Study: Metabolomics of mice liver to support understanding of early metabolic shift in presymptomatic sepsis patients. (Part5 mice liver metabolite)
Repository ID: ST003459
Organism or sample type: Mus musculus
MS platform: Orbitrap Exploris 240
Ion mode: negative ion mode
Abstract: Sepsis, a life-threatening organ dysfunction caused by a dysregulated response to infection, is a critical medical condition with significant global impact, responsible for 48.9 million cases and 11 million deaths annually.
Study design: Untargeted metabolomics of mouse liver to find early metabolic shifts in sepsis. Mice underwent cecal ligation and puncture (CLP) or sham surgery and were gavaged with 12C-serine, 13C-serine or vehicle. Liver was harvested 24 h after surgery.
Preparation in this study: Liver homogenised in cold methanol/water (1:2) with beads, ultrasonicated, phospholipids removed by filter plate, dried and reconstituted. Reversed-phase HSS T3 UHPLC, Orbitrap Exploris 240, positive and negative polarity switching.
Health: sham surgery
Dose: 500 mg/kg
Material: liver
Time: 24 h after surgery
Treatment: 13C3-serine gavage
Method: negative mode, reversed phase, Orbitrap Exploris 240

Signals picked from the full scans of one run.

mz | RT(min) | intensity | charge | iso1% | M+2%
144.923 | 11.72 | 1.5e6 | - | - | -
200.859 | 11.72 | 9.4e5 | - | - | -
352.853 | 11.72 | 7.3e5 | - | - | -
529.803 | 11.72 | 5.6e5 | - | - | -
100.934 | 11.75 | 4.4e6 | - | - | -
101.934 | 11.75 | 4.5e5 | - | - | -
68.996 | 11.77 | 1.3e6 | - | - | -
529.803 | 11.90 | 7.1e5 | - | - | -
68.996 | 11.92 | 1.1e6 | - | - | -
135.902 | 11.97 | 3.3e6 | - | - | -
529.803 | 11.97 | 1.3e6 | - | - | -
352.853 | 11.97 | 1.1e6 | - | - | -
420.841 | 11.97 | 4.8e5 | - | - | -
515.823 | 11.97 | 4.6e5 | 1 | 17 | -
125.873 | 12.02 | 1.6e6 | - | - | -
68.996 | 12.02 | 1.2e6 | - | - | -
127.870 | 12.02 | 1.0e6 | - | - | -
68.996 | 12.19 | 1.1e6 | - | - | -
68.996 | 12.38 | 1.2e6 | - | - | -
68.996 | 12.61 | 1.2e6 | - | - | -
125.873 | 12.69 | 1.4e6 | - | - | -
144.923 | 12.77 | 1.6e6 | - | - | -
200.859 | 12.77 | 9.5e5 | - | - | -
529.803 | 12.77 | 5.2e5 | - | - | -
125.873 | 12.80 | 1.5e6 | - | - | -
125.873 | 12.87 | 1.5e6 | - | - | -
68.996 | 13.00 | 1.2e6 | - | - | -
454.135 | 13.01 | 3.9e5 | 1 | 22 | 52
68.996 | 13.40 | 1.2e6 | - | - | -
125.873 | 13.50 | 1.6e6 | - | - | -
68.996 | 13.56 | 1.1e6 | - | - | -
68.996 | 13.83 | 1.2e6 | - | - | -
100.934 | 13.92 | 4.7e6 | - | - | -
135.902 | 13.92 | 3.4e6 | - | - | -
125.873 | 13.92 | 1.6e6 | - | - | -
101.934 | 13.92 | 5.1e5 | - | - | -
115.921 | 13.92 | 3.6e5 | - | - | -
352.853 | 13.95 | 1.6e6 | - | - | -
529.803 | 13.95 | 1.4e6 | - | - | -
200.859 | 13.95 | 1.1e6 | - | - | -
